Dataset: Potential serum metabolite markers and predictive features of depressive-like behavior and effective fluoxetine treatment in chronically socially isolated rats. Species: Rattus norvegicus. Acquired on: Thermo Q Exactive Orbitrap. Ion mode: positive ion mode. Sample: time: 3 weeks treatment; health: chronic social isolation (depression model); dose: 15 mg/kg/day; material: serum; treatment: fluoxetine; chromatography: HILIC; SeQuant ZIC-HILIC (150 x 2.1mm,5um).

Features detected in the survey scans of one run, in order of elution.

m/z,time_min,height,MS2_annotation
195.1123,2.91,1.9e6,C10H15N2O2+
83.0601,2.97,8.6e7,
162.0547,2.97,1.8e6,
162.0578,3.02,3.0e7,C6H12NO2S+
166.0649,3.02,6.6e6,
238.0862,3.18,1.1e7,
238.0887,3.18,6.6e6,
238.0825,3.18,3.6e6,
189.0460,3.18,3.6e6,C12H10Cl+
128.0617,3.18,2.7e6,
151.0304,3.18,2.3e6,C9H8Cl+
238.0988,3.23,1.6e9,
125.0150,3.23,6.1e7,C7H6Cl+
207.0566,3.23,6.0e7,C12H12ClO+
166.0414,3.23,5.0e7,C9H9ClN+
179.0617,3.23,2.6e7,C11H12Cl+
220.0882,3.23,2.3e7,C13H15ClN+
239.0967,3.23,7.4e6,
163.0304,3.23,4.5e6,C10H8Cl+
152.0257,3.23,4.0e6,
81.0445,3.23,3.9e6,
165.0097,3.23,3.6e6,
165.0461,3.23,2.6e6,
721.2097,3.23,1.7e6,
241.0931,3.29,2.9e6,
83.0602,3.34,8.3e7,
102.0656,3.39,1.1e7,
298.3456,3.45,6.4e6,C20H44N+
62.0430,3.50,9.1e6,
61.0389,3.50,4.2e6,
61.0420,3.50,2.1e6,
61.0397,3.55,6.2e8,
102.0660,3.55,7.9e7,
121.0717,3.55,1.6e7,
62.0367,3.55,4.9e6,
224.0831,3.61,6.3e7,
84.0638,3.61,1.8e6,
61.0397,3.66,8.4e7,
84.0635,3.71,3.4e6,
258.2781,3.77,6.8e6,
148.0422,3.82,7.3e6,C5H10NO2S+
221.1014,3.88,1.1e7,
477.1890,3.88,4.2e6,
230.2472,3.88,2.3e6,
152.0494,3.88,2.1e6,
221.1102,3.93,1.8e9,Xylazine; C12H16N2S [M+H]+
83.0602,3.93,7.9e7,
504.2080,3.93,1.6e7,
222.1086,3.93,8.8e6,
164.0523,3.93,2.3e6,C9H10NS+
133.0604,3.98,4.2e6,
130.1587,3.98,2.4e6,
238.0988,4.09,1.0e9,Ketamine; C13H16ClNO [M+H]+
125.0150,4.09,4.2e7,C7H6Cl+
207.0567,4.09,4.1e7,C12H12ClO+
179.0617,4.09,1.9e7,C11H12Cl+
220.0882,4.09,1.5e7,C13H15ClN+
222.0854,4.09,4.3e6,
152.0257,4.09,3.0e6,
163.0304,4.09,2.8e6,C10H8Cl+
189.0461,4.09,2.4e6,C12H10Cl+
237.1051,4.09,2.3e6,
240.0829,4.09,2.0e6,
165.0462,4.09,2.0e6,
128.0617,4.09,1.8e6,
166.0414,4.14,3.8e7,C9H9ClN+
239.0968,4.14,5.2e6,
165.0098,4.14,2.4e6,
238.0825,4.14,2.3e6,
241.0934,4.14,1.8e6,
81.0446,4.20,6.1e6,
83.0602,4.25,8.8e7,
346.3303,4.25,2.6e6,
302.3044,4.36,7.0e6,
318.2992,4.42,2.0e7,
253.0997,4.42,1.5e7,C12H17N2O2S+
362.3251,4.42,3.3e6,C20H44NO4+
95.0602,4.42,3.3e6,C5H7N2+
100.0755,4.42,3.2e6,
274.2732,4.48,3.7e7,C16H36NO2+
83.0602,4.53,9.5e7,
290.2680,4.59,2.8e6,
83.0602,4.64,5.9e7,
134.0598,4.64,2.6e7,
246.2420,4.64,5.5e6,C14H32NO2+
237.1050,4.70,1.4e7,
139.0499,4.81,6.7e6,Urocanic acid; C6H6N2O2 [M+H]+
81.0447,4.81,4.0e6,
61.0398,4.86,6.5e6,
218.2110,4.92,4.6e6,
136.0616,4.97,4.7e6,
334.2367,5.03,2.1e6,C20H32NO3+
296.1250,5.14,2.4e7,
61.0398,5.14,5.0e6,
189.0867,5.25,2.9e6,
130.0497,5.25,1.7e6,
61.0398,5.41,5.3e6,
81.0447,5.41,5.1e6,
113.0343,5.52,1.7e6,
242.0112,5.69,3.0e6,C9H8NO5S+
95.0602,5.69,2.5e6,C5H7N2+
426.3570,5.75,9.9e6,C25H48NO4+
428.3726,5.75,4.8e6,
182.1537,5.80,2.8e6,
83.0602,5.86,8.5e7,
424.3410,5.86,6.2e6,C25H46NO4+
328.1381,5.86,5.5e6,C15H22NO7+
400.3411,5.91,1.6e7,C23H46NO4+
81.0447,5.91,5.6e6,C4H5N2+
61.0398,5.91,4.3e6,
398.3253,5.91,3.5e6,C23H44NO4+
253.0998,5.97,2.5e7,C12H17N2O2S+
370.2940,5.97,3.7e6,C21H40NO4+
100.0755,5.97,3.2e6,C5H10NO+
372.3098,6.02,6.4e6,
190.0494,6.02,1.7e6,
219.1738,6.08,3.1e6,
294.1539,6.13,2.9e7,
301.1709,6.13,2.0e6,
344.2786,6.19,3.8e6,
81.0447,6.24,6.6e6,C4H5N2+
252.0780,6.24,2.9e6,C13H15ClNO2+
254.0936,6.46,8.2e6,C13H17ClNO2+
81.0447,6.46,6.4e6,
256.0906,6.46,2.6e6,
209.0724,6.46,1.9e6,
226.0988,6.46,1.7e6,C12H17ClNO+
533.3243,6.52,2.4e6,
104.1068,6.57,2.0e6,C5H14NO+
83.0602,6.63,1.3e8,
166.0720,6.63,3.6e7,
240.0779,6.63,1.6e7,
132.1016,6.63,6.4e6,C6H14NO2+
288.2159,6.63,2.4e6,
300.2887,6.68,1.3e7,
61.0398,6.68,7.5e6,
282.2782,6.68,6.7e6,C18H36NO+
219.1738,6.73,2.6e6,C15H23O+
74.0599,6.73,1.9e6,
752.5567,6.90,3.4e6,
750.5410,6.90,2.3e6,
302.3044,6.90,1.9e6,
280.1383,6.96,5.8e6,C11H22NO7+
260.1850,6.96,2.2e6,
84.0635,7.18,7.8e6,
246.1694,7.23,4.4e7,
142.1224,7.23,1.3e7,C8H16NO+
116.1068,7.29,2.6e7,C6H14NO+
312.1101,7.29,2.3e6,C11H22NO7S+
266.1378,7.29,2.0e6,C14H20NO4+
280.1535,7.35,2.8e6,C15H22NO4+
174.1233,7.35,2.4e6,C7H16N3O2+
244.1537,7.35,2.3e6,CAR 5:1; C12H22NO4 [M]+
245.1852,7.35,1.8e6,
267.1445,7.35,1.7e6,
232.1538,7.46,1.6e8,C11H22NO4+
61.0398,7.46,6.4e6,
100.0755,7.46,6.0e6,
60.0445,7.46,2.2e6,
173.0916,7.46,1.9e6,
144.9818,7.46,1.7e6,
356.2421,7.57,1.8e6,CAR 12:2;O; C19H33NO5 [M+H]+
112.0503,7.62,3.6e6,
319.1642,7.62,3.2e6,
173.0917,7.62,2.8e6,
86.0962,7.68,6.5e6,
158.1536,7.68,6.5e6,C9H20NO+
202.1069,7.73,1.2e7,C9H16NO4+
204.0862,7.73,1.8e6,
118.0859,7.79,1.7e6,
464.3123,7.84,1.6e7,C23H47NO6P+
466.3281,7.84,1.1e7,
61.0397,7.84,4.8e6,
226.0814,7.84,3.0e6,C9H12N3O4+
83.0602,7.90,1.8e8,
84.0635,7.90,8.6e6,
104.1067,7.90,4.2e6,
182.9847,7.90,1.7e6,
218.1382,7.95,4.6e8,
160.1328,7.95,2.6e7,C8H18NO2+
502.2912,7.95,7.5e6,
85.0281,7.95,2.0e6,
219.1356,7.95,1.9e6,
526.2912,7.95,1.9e6,
144.1015,7.95,1.7e6,
482.3229,8.01,2.7e7,
480.3073,8.01,7.6e6,LPE 18:1; C23H46NO7P [M+H]+
229.1538,8.01,3.1e6,C11H21N2O3+
454.2915,8.06,1.9e7,LPE 16:0; C21H44NO7P [M+H]+
478.2913,8.06,1.0e7,LPE 18:2; C23H44NO7P [M+H]+
95.0602,8.06,2.7e6,C5H7N2+
583.3220,8.06,1.9e6,
173.1280,8.12,5.8e7,C8H17N2O2+
202.1795,8.12,8.9e6,4-Hydroxy-1-(2-hydroxyethyl)-2;2;6;6-tetramethylpiperidine; C11H23NO2 [M+H]+
466.3276,8.12,2.8e6,
83.0602,8.17,1.5e8,C4H7N2+
830.5670,8.17,1.9e7,
810.5992,8.23,1.6e8,PC 38:4; C46H84NO8P [M+H]+
808.5825,8.23,4.7e7,
806.5676,8.23,4.5e7,PC 38:6; C46H80NO8P [M+H]+
834.5980,8.23,3.1e7,PC 40:6; C48H84NO8P [M+H]+
836.6117,8.23,1.5e7,
766.5722,8.23,2.5e6,
824.6127,8.23,2.5e6,
782.5682,8.29,9.0e7,
796.5827,8.29,7.6e6,C45H83NO8P+
826.5920,8.29,3.7e6,
794.6030,8.29,3.0e6,
780.5517,8.29,1.7e6,
786.5989,8.34,8.4e7,PC 36:2; C44H84NO8P [M+H]+
166.0847,8.34,8.8e6,Phenylalanine; C9H11NO2 [M+H]+
126.0659,8.34,8.3e6,5-methylcytosine; C5H7N3O [M+H]+
768.5875,8.34,2.0e6,
758.5678,8.40,1.5e8,PC 34:2; C42H80NO8P [M+H]+
76.0755,8.40,1.1e7,
772.5823,8.40,6.1e6,C43H82NO8P [M+H]+
744.5514,8.40,5.4e6,
151.1437,8.40,5.4e6,
798.5612,8.40,3.1e6,
746.5658,8.40,2.7e6,
756.5512,8.40,2.4e6,
104.1067,8.45,6.3e8,
120.0804,8.45,3.3e8,C8H10N+
176.1128,8.45,7.0e7,
167.0890,8.45,3.7e7,
105.1100,8.45,3.6e7,
734.5667,8.45,2.3e7,
118.0647,8.45,1.9e7,
175.1095,8.45,5.7e6,
732.5510,8.45,5.5e6,
802.5924,8.45,4.9e6,
746.6028,8.45,4.6e6,
546.2810,8.45,2.8e6,
60.0809,8.45,2.7e6,
720.5507,8.45,2.5e6,
800.5759,8.45,2.3e6,
730.5357,8.45,2.2e6,
131.0487,8.45,2.1e6,
861.6653,8.45,1.8e6,
774.5612,8.51,6.9e6,
104.1104,8.51,4.0e6,
720.5870,8.51,1.9e6,
204.1226,8.56,1.7e8,Acetylcarnitine; C9H17NO4 [M+H]+
132.1015,8.61,1.2e9,C6H14NO2+
139.1185,8.61,9.0e7,
133.1047,8.61,7.8e7,
209.0912,8.61,1.6e7,Kynurenine; C10H12N2O3 [M+H]+
159.1122,8.61,1.4e7,C7H15N2O2+
92.1099,8.61,1.0e7,
138.1151,8.61,3.6e6,
830.5509,8.61,2.0e6,
146.0595,8.61,1.8e6,
114.0658,8.67,4.6e8,C4H8N3O+
86.0962,8.67,8.3e7,
115.0628,8.67,4.8e6,
133.0985,8.67,2.1e6,
130.0971,8.67,1.9e6,
112.0503,8.72,3.2e8,
83.0601,8.72,1.5e8,C4H7N2+
341.1554,8.72,8.4e7,
455.1875,8.72,7.4e7,C18H27N6O8+
228.0972,8.72,6.7e7,Deoxycytidine; C9H13N3O4 [M+H]+
238.0985,8.72,1.3e7,Ketamine; C13H16ClNO [M+H]+
805.6183,8.72,3.5e6,
61.0397,8.72,3.3e6,
113.0473,8.78,3.4e6,
86.0963,8.83,9.9e7,C5H12N+
811.6657,8.83,1.4e7,SM 42:3;O2; C47H91N2O6P [M+H]+
92.1100,8.83,1.1e7,
148.0964,8.83,2.1e6,
809.6500,8.83,1.8e6,
69.0698,8.83,1.8e6,
146.1172,8.89,4.1e7,C7H16NO2+
813.6813,8.89,2.6e7,SM 42:2;O2; C47H93N2O6P [M+H]+
785.6499,8.89,4.2e6,
787.6655,8.89,4.1e6,
801.6815,8.89,2.4e6,
729.5879,8.89,2.3e6,
799.6658,8.89,2.3e6,
703.5730,8.94,7.8e7,
126.0658,8.94,2.6e7,
258.1075,8.94,1.8e7,
701.5566,8.94,8.6e6,C39H78N2O6P+
731.6032,8.94,4.0e6,C41H84N2O6P+
203.1385,8.94,2.9e6,
262.1638,8.94,1.9e6,
188.0701,9.00,4.0e8,
205.0966,9.00,3.4e8,
146.0596,9.00,3.5e7,C9H8NO+
118.0648,9.00,2.4e7,C8H8N+
144.0804,9.00,2.2e7,C10H10N+
159.0912,9.00,1.6e7,C10H11N2+
171.1123,9.00,1.3e7,
132.0804,9.00,1.2e7,
170.0595,9.00,8.4e6,
117.0570,9.00,3.5e6,
130.0647,9.00,3.1e6,
100.0754,9.00,2.8e6,
83.0624,9.00,1.8e6,
570.3540,9.05,1.2e7,
184.0726,9.05,5.4e6,C5H15NO4P+
608.4634,9.05,2.7e6,
544.3388,9.11,2.3e8,LPC 20:4; C28H50NO7P [M+H]+
568.3380,9.11,2.9e7,LPC 22:6; C30H50NO7P [M+H]+
81.0446,9.11,5.8e6,
572.3697,9.11,5.4e6,
550.3853,9.11,5.4e6,LPC 20:1; C28H56NO7P [M+H]+
538.3853,9.11,5.0e6,LPC 19:0; C27H56NO7P [M+H]+
548.3699,9.11,4.4e6,
524.4112,9.11,1.8e6,
524.3701,9.16,3.0e8,LPC 18:0; C26H54NO7P [M+H]+
522.3546,9.16,1.1e8,LPC 18:1; C26H52NO7P [M+H]+
510.3542,9.16,2.5e7,
496.3390,9.22,5.6e8,LPC 16:0; C24H50NO7P [M+H]+
520.3388,9.22,2.3e8,LPC 18:2; C26H50NO7P [M+H]+
83.0602,9.22,1.4e8,
150.0579,9.22,7.6e7,Methionine; C5H11NO2S [M+H]+
508.3386,9.22,2.2e6,
518.3223,9.22,2.1e6,C26H49NO7P+
494.3230,9.27,2.0e7,
156.0717,9.27,1.5e7,
133.0314,9.27,1.3e7,C5H9O2S+
104.0526,9.27,3.6e6,C4H10NS+
482.3231,9.33,2.9e7,
468.3075,9.33,2.3e7,LPC 14:0; C22H46NO7P [M+H]+
118.0859,9.33,1.7e7,
560.3329,9.33,7.8e6,
81.0445,9.33,7.5e6,
143.1176,9.33,1.8e6,C7H15N2O+
83.0601,9.38,1.3e8,
508.3748,9.38,1.2e7,
104.1067,9.38,3.7e6,
186.1120,9.38,3.0e6,C9H16NO3+
510.3914,9.38,2.9e6,
144.1016,9.38,2.0e6,
482.3591,9.44,2.8e7,
536.3329,9.44,3.5e6,
248.1484,9.44,2.2e6,
112.0502,9.49,6.3e7,
244.0918,9.49,3.3e7,
162.1106,9.49,1.4e7,C7H16NO3+
141.0654,9.49,1.7e6,
162.1119,9.54,1.0e9,C7H16NO3+
72.0806,9.54,2.7e7,
124.0995,9.54,7.5e6,
84.0635,9.54,5.3e6,
163.1092,9.54,3.9e6,
148.0962,9.54,1.7e6,Hydroxyisoleucine; C6H13NO3 [M+H]+
72.0806,9.60,1.2e8,
198.0966,9.60,1.4e7,
298.1484,9.60,5.5e6,
118.0903,9.60,3.8e6,
96.0805,9.60,2.4e6,C6H10N+
120.0901,9.60,2.4e6,
119.0831,9.60,2.2e6,
118.0894,9.60,2.0e6,
159.1122,9.60,1.8e6,
119.0892,9.65,2.1e7,
130.0859,9.65,9.2e6,
261.1435,9.65,7.7e6,C11H21N2O5+
167.0479,9.65,5.7e6,C4H11N2O3S+
294.1534,9.65,2.1e6,C12H24NO7+
158.1173,9.70,6.7e8,
315.2267,9.70,1.7e7,
84.0635,9.70,4.4e6,
60.0558,9.76,6.0e6,
158.1102,9.76,3.6e6,
159.1142,9.76,2.3e6,
158.1261,9.76,1.8e6,
100.0754,9.81,4.6e6,
247.1280,9.81,1.8e6,C10H19N2O5+
131.0812,9.87,8.5e6,C5H11N2O2+
81.0446,9.87,6.6e6,C4H5N2+
84.0635,9.92,4.4e6,
144.1016,9.97,7.6e8,
287.1953,9.97,1.8e7,
182.0807,10.03,1.1e8,
261.1799,10.03,4.9e7,
136.0753,10.03,3.9e7,C8H10NO+
123.0436,10.03,1.9e7,
165.0541,10.03,1.9e7,C9H9O3+
713.0644,10.03,1.5e7,
711.0673,10.03,1.2e7,
130.0859,10.03,1.1e7,C6H12NO2+
119.0487,10.03,9.3e6,
147.0435,10.03,6.9e6,C9H7O2+
717.0585,10.03,6.8e6,
709.0703,10.03,5.9e6,
132.1015,10.03,4.7e6,
145.0989,10.03,4.7e6,
118.0653,10.03,4.7e6,
338.0489,10.03,2.4e6,
340.0460,10.03,2.1e6,
174.0844,10.03,2.1e6,
179.0400,10.03,1.7e6,
177.0430,10.03,1.7e6,
130.0673,10.03,1.7e6,
118.0859,10.08,1.5e9,
235.1645,10.08,1.8e8,
119.0892,10.08,8.6e7,
